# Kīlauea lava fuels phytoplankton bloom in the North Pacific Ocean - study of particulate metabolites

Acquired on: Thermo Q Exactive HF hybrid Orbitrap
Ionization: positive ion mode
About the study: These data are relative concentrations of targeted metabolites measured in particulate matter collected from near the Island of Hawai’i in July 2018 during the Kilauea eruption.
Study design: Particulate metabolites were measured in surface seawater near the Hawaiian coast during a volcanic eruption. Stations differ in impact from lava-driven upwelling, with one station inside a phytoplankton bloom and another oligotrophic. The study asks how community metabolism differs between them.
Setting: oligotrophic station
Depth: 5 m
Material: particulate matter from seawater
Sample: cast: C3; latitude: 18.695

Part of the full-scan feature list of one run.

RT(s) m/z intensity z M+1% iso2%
31 111.0920 5.5e5 - - -
31 112.0872 1.9e5 - - -
31 154.0975 4.9e4 - - -
32 172.9771 8.1e5 - - -
32 151.9374 4.2e5 - - -
32 213.9830 3.8e5 - - -
32 146.9614 3.2e5 - - -
32 136.0618 2.8e5 - - -
32 109.0764 2.8e5 - - -
32 170.9610 2.5e5 - - -
32 354.0333 1.2e5 - - -
32 97.0765 1.1e5 - - -
32 236.9387 9.4e4 - - -
32 293.9995 9.3e4 - - -
32 151.0978 9.2e4 - - -
32 255.0112 9.2e4 - - -
32 184.9610 8.5e4 - - -
32 167.9820 7.3e4 - - -
32 293.8550 6.8e4 - - -
32 174.9766 6.8e4 - - -
32 182.1360 6.8e4 - - -
32 207.9252 6.7e4 - - -
32 125.0824 6.5e4 - - -
32 196.5498 5.5e4 - - -
32 175.9567 5.1e4 - - -
32 127.0867 4.2e4 - - -
32 150.0142 4.9e5 - - -
32 165.9829 4.2e5 - - -
32 178.1227 1.5e5 - - -
32 204.9669 1.3e5 - - -
32 214.0036 1.3e5 - - -
32 191.9562 1.2e5 - - -
32 127.9669 6.8e4 - - -
32 98.9846 6.1e4 - - -
32 181.0285 3.4e4 - - -
32 119.0687 1.5e5 - - -
32 102.1281 6.6e4 - - -
32 209.9223 4.4e4 - - -
32 103.0870 3.8e4 - - -
32 217.9984 3.2e4 - - -
33 97.0653 3.8e5 - - -
33 97.0289 3.2e5 - - -
33 156.9841 3.0e5 - - -
33 130.0864 1.9e5 - - -
33 231.1162 1.8e5 - - -
33 137.0962 3.8e4 - - -
33 153.9559 3.5e4 - - -
33 227.9828 2.5e5 - - -
33 174.9946 8.6e4 - - -
33 196.0169 8.3e4 - - -
33 229.0032 5.3e4 - - -
33 104.0266 4.9e4 - - -
33 125.0235 3.6e4 - - -
33 173.0302 3.9e5 - - -
33 99.0445 1.3e5 - - -
33 111.0444 1.0e5 - - -
33 216.0543 7.5e4 - - -
33 217.9539 7.3e4 - - -
33 104.0710 5.6e4 - - -
33 111.5411 5.3e4 - - -
33 123.1171 4.9e4 - - -
33 123.0555 4.0e4 - - -
33 123.0441 3.3e4 - - -
33 141.1274 3.3e4 - - -
33 144.1019 3.2e4 - - -
33 133.0649 3.1e4 - - -
34 100.1125 2.6e5 - - -
34 127.0755 1.9e5 - - -
34 198.0106 1.0e5 - - -
34 133.9681 1.0e5 - - -
34 339.0687 9.1e4 - - -
34 153.0910 7.7e4 - - -
34 222.1126 6.9e4 - - -
34 109.0652 6.7e4 - - -
34 162.0074 6.4e4 - - -
34 107.0859 5.9e4 - - -
34 135.0442 5.6e4 - - -
34 137.0598 5.2e4 - - -
34 96.0449 4.8e4 - - -
34 168.9606 4.3e4 - - -
34 112.0396 4.1e4 - - -
34 279.1593 4.1e4 - - -
34 156.1020 3.2e4 - - -
34 115.0757 6.2e5 1 7 -
34 102.0918 5.3e5 - - -
34 94.0656 4.3e5 - - -
34 108.0448 4.2e5 1 7 -
34 101.0602 3.9e5 - - -
34 114.0917 3.3e5 - - -
34 113.0600 2.7e5 - - -
34 136.0216 2.4e5 - - -
34 210.0584 2.2e5 - - -
34 139.1118 1.7e5 - - -
34 125.0599 1.2e5 - - -
34 122.0370 1.1e5 - - -
34 116.1073 1.0e5 - - -
34 116.0709 1.0e5 - - -
34 139.0754 1.0e5 - - -
34 127.1119 9.7e4 - - -
34 126.9825 7.7e4 - - -
34 226.0532 7.5e4 - - -
34 237.9378 6.1e4 - - -
34 171.1379 5.5e4 - - -
34 199.1693 4.7e4 - - -
34 225.0294 3.6e4 - - -
34 167.1067 3.5e4 - - -
34 231.0190 3.3e4 - - -
34 148.0185 7.1e5 - - -
34 95.0190 4.3e5 - - -
34 176.0135 4.2e5 - - -
34 171.0345 3.2e5 - - -
34 199.0295 2.9e5 - - -
34 122.0603 2.5e5 - - -
34 234.9472 2.2e5 - - -
34 125.0963 2.0e5 - - -
34 113.0964 1.9e5 - - -
34 96.0530 8.3e4 - - -
35 323.0914 6.2e5 - - -
35 261.4614 7.8e5 - - -
35 360.4414 7.1e5 - - -
35 186.9712 6.9e5 - - -
36 346.9184 7.9e5 - - -
36 102.5328 7.2e5 - - -
36 432.9365 6.6e5 - - -
36 103.5513 6.5e5 - - -
36 97.0452 5.9e5 - - -
36 104.9082 8.3e5 - - -
36 112.9871 8.2e5 - - -
36 315.4776 8.1e5 - - -
36 202.4740 7.5e5 - - -
36 371.9171 7.0e5 - - -
36 184.4817 6.1e5 - - -
36 121.9924 8.4e5 - - -
36 148.4919 8.1e5 - - -
36 178.0150 7.5e5 - - -
36 149.4778 7.3e5 - - -
36 173.9902 6.9e5 - - -
36 150.0069 6.3e5 - - -
36 284.0038 5.2e5 - - -
37 176.0272 8.3e5 - - -
37 306.9386 8.3e5 - - -
37 360.9101 8.3e5 - - -
37 500.3508 8.2e5 - - -
37 148.9906 7.9e5 - - -
37 173.4970 7.9e5 - - -
37 310.4413 7.9e5 - - -
37 265.9668 7.7e5 - - -
37 283.4790 7.5e5 - - -
37 499.3521 7.4e5 - - -
37 433.9329 7.4e5 - - -
37 263.9338 7.0e5 - - -
37 186.4970 6.7e5 - - -
37 472.8661 6.6e5 - - -
37 260.9878 6.2e5 - - -
37 375.3887 6.2e5 - - -
37 164.5194 5.8e5 - - -
37 410.9168 5.7e5 - - -
37 454.3796 8.4e5 - - -
37 276.4397 8.4e5 - - -
37 334.4425 8.3e5 - - -
37 253.9788 8.3e5 - - -
37 503.3719 8.0e5 - - -
37 128.4949 7.9e5 - - -
37 300.4412 7.9e5 - - -
37 433.8844 7.4e5 - - -
37 292.4173 7.4e5 - - -
37 297.2849 7.2e5 - - -
37 231.9746 7.1e5 - - -
37 242.4708 6.8e5 - - -
37 440.8565 6.2e5 - - -
37 323.9329 8.1e5 - - -
37 246.9886 7.9e5 - - -
37 327.9764 7.8e5 - - -
37 303.9695 7.5e5 - - -
37 243.5005 7.2e5 - - -
37 234.9825 7.0e5 - - -
37 231.9925 6.6e5 - - -
38 235.4806 6.5e5 - - -
38 201.9631 7.3e5 - - -
38 291.9284 7.3e5 - - -
41 718.4648 6.4e5 - - -
41 137.9981 5.1e5 - - -
41 210.8556 3.3e5 - - -
41 310.7599 8.4e5 - - -
41 624.5413 8.3e5 - - -
41 192.8451 8.2e5 - - -
41 522.6224 8.2e5 - - -
41 306.7656 8.1e5 - - -
41 426.6766 8.1e5 - - -
41 698.4952 8.0e5 - - -
41 602.5755 8.0e5 - - -
41 798.4156 8.0e5 - - -
41 366.7210 7.9e5 - - -
41 796.4186 7.8e5 - - -
41 190.8480 7.7e5 - - -
41 612.5603 7.6e5 - - -
41 726.4805 7.6e5 - - -
41 602.5484 7.4e5 - - -
41 119.9877 7.4e5 - - -
41 219.8913 7.2e5 - - -
41 600.5513 7.2e5 - - -
41 356.7350 7.1e5 - - -
41 390.7198 7.0e5 - - -
41 706.4834 6.8e5 - - -
41 178.8647 6.8e5 - - -
41 554.6023 6.8e5 - - -
41 658.5094 6.7e5 - - -
41 183.0337 6.6e5 - - -
41 173.9161 6.6e5 - - -
41 250.8397 6.5e5 - - -
41 680.5020 6.4e5 - - -
41 532.6074 6.4e5 - - -
41 670.5185 6.3e5 - - -
41 828.4353 6.3e5 - - -
41 716.4682 6.2e5 - - -
41 233.8717 6.2e5 - - -
41 99.9803 6.2e5 - - -
41 486.6314 6.1e5 - - -
41 660.5064 5.9e5 - - -
41 648.5245 5.9e5 - - -
41 320.7703 5.9e5 - - -
41 231.8745 5.8e5 - - -
41 800.4125 5.7e5 - - -
41 720.4624 5.7e5 - - -
41 682.4992 5.4e5 - - -
41 291.8303 5.4e5 - - -
41 760.4478 5.4e5 - - -
41 252.8007 5.3e5 - - -
41 590.5659 5.3e5 - - -
41 840.4002 5.2e5 - - -
41 598.5542 5.2e5 - - -
41 308.7585 4.9e5 - - -
41 626.5384 4.8e5 - - -
41 788.4328 4.8e5 - - -
41 496.6434 4.7e5 - - -
41 422.6821 4.6e5 - - -
41 684.4945 4.4e5 - - -
41 740.4566 4.2e5 - - -
41 738.4591 4.1e5 - - -
41 400.7052 4.1e5 - - -
41 838.4055 4.0e5 - - -
41 364.7240 4.0e5 - - -
41 604.5454 4.0e5 - - -
41 154.8803 3.9e5 - - -
41 340.7749 3.9e5 - - -
41 580.5812 3.7e5 - - -
41 480.6404 3.7e5 - - -
41 321.8456 3.6e5 - - -
41 175.9130 3.6e5 - - -
41 514.6496 3.6e5 - - -
41 474.6474 3.5e5 - - -
41 250.8001 3.5e5 - - -
41 538.5977 3.4e5 - - -
41 214.9425 3.3e5 - - -
41 333.8112 3.2e5 - - -
41 328.7490 3.1e5 - - -
42 654.5597 8.4e5 - - -
42 444.6736 8.4e5 - - -
42 712.5183 8.2e5 - - -
42 790.4739 7.8e5 - - -
42 736.5091 7.5e5 - - -
42 112.8960 7.3e5 - - -
42 552.6212 6.7e5 - - -
42 650.5656 6.3e5 - - -
42 318.7917 6.2e5 - - -
42 598.5980 6.0e5 - - -
42 494.6621 5.6e5 - - -
42 358.7287 5.4e5 - - -
42 830.4320 5.4e5 - - -
42 730.5184 5.3e5 - - -
42 714.5149 5.2e5 - - -
42 300.7704 5.2e5 - - -
42 532.6511 5.2e5 - - -
42 202.8561 5.0e5 - - -
42 482.6808 4.8e5 - - -
42 656.5575 4.7e5 - - -
42 98.9203 4.6e5 - - -
42 416.6881 4.5e5 - - -
42 590.6100 3.2e5 - - -
42 194.0594 3.1e5 - - -
42 456.6994 8.5e5 - - -
42 400.7378 8.1e5 - - -
42 516.6561 7.5e5 - - -
42 602.6358 7.5e5 - - -
42 792.4706 7.4e5 - - -
42 396.7436 6.8e5 - - -
42 504.6753 6.6e5 - - -
42 241.9995 6.6e5 - - -
42 376.7502 6.5e5 - - -
42 306.8079 6.5e5 - - -
42 562.6340 6.4e5 - - -
42 514.6585 6.2e5 - - -
42 620.5922 6.0e5 - - -
42 342.7792 5.9e5 - - -
42 660.5944 5.5e5 - - -
42 612.6040 5.3e5 - - -
42 720.5501 5.2e5 - - -
42 285.8815 5.2e5 - - -
42 664.5887 5.1e5 - - -
42 260.8326 5.1e5 - - -
42 436.7052 5.0e5 - - -
42 202.8739 4.9e5 - - -
42 610.5791 4.7e5 - - -
42 378.7469 4.5e5 - - -
42 446.7166 4.5e5 - - -
42 227.9229 4.1e5 - - -
42 185.9778 4.1e5 - - -
42 540.6398 4.1e5 - - -
42 320.7888 3.4e5 - - -
42 185.0234 3.4e5 - - -
42 778.5086 3.3e5 - - -
42 458.6965 8.4e5 - - -
42 328.8202 8.4e5 - - -
42 200.8769 8.2e5 - - -
42 328.8021 8.1e5 - - -
42 682.5888 7.9e5 - - -
42 612.6645 7.9e5 - - -
42 183.9448 7.4e5 - - -
42 484.7212 7.3e5 - - -
42 742.5443 6.7e5 - - -
42 686.5826 6.7e5 - - -
42 662.5914 6.7e5 - - -
42 606.6300 6.7e5 - - -
42 396.7897 5.9e5 - - -
42 744.5412 5.9e5 - - -
42 672.6202 5.8e5 - - -
42 348.8138 5.6e5 - - -
42 444.7367 5.2e5 - - -
42 270.8614 5.0e5 - - -
42 225.9258 4.7e5 - - -
42 674.6175 4.7e5 - - -
42 386.7783 4.6e5 - - -
42 446.7340 4.2e5 - - -
42 502.6945 4.0e5 - - -
42 107.9671 4.0e5 - - -
42 169.9644 3.9e5 - - -
42 222.6045 3.4e5 - - -
43 194.9282 8.4e5 - - -
43 634.6590 8.4e5 - - -
43 498.7443 8.0e5 - - -
43 454.7484 8.0e5 - - -
43 574.7033 7.8e5 - - -
43 410.8560 7.7e5 - - -
43 408.7695 7.7e5 - - -
43 440.7856 7.6e5 - - -
43 220.9344 7.4e5 - - -
43 556.7029 7.2e5 - - -
43 614.6617 7.2e5 - - -
43 330.9029 6.9e5 - - -
43 494.7500 6.9e5 - - -
43 694.6145 6.7e5 - - -
43 406.7725 6.3e5 - - -
43 692.6177 6.2e5 - - -
43 466.7284 6.0e5 - - -
43 210.9056 5.8e5 - - -
43 752.5731 5.0e5 - - -
43 670.6231 5.0e5 - - -
43 730.5786 4.6e5 - - -
43 616.6587 4.1e5 - - -
43 638.6532 3.9e5 - - -
43 280.8902 3.7e5 - - -
43 466.7393 3.3e5 - - -
43 416.7942 3.2e5 - - -
43 290.8664 7.8e5 - - -
43 377.1456 7.3e5 - - -
43 232.9078 5.4e5 - - -
43 406.7653 4.6e5 - - -
43 348.8067 4.5e5 - - -
43 136.0469 6.0e5 - - -
43 277.0980 6.0e5 - - -
43 148.0609 5.3e5 - - -
43 273.9159 4.5e5 - - -
43 271.9188 4.1e5 - - -
43 288.8509 3.9e5 - - -
43 298.8796 3.5e5 - - -
43 408.7624 3.2e5 - - -
43 252.1441 3.2e5 - - -
43 250.0508 3.1e5 - - -
43 245.0784 2.8e5 - - -
43 348.8250 5.9e5 - - -
43 406.7837 4.3e5 - - -
43 290.8480 4.1e5 - - -
43 408.7807 3.9e5 - - -
43 350.8220 3.7e5 - - -
44 117.0549 5.9e5 - - -
44 116.0709 5.8e5 - - -
44 338.7779 4.3e5 - - -
44 231.9708 4.3e5 - - -
44 662.5314 3.7e5 - - -
44 778.4486 3.1e5 - - -
44 112.0509 6.1e5 - - -
44 584.5755 6.0e5 - - -
44 366.7219 5.1e5 - - -
44 464.6640 4.7e5 - - -
44 542.5937 3.9e5 - - -
44 414.6936 3.7e5 - - -
44 398.7337 3.6e5 - - -
44 321.8459 3.5e5 - - -
44 514.6507 3.4e5 - - -
44 255.9873 3.2e5 - - -
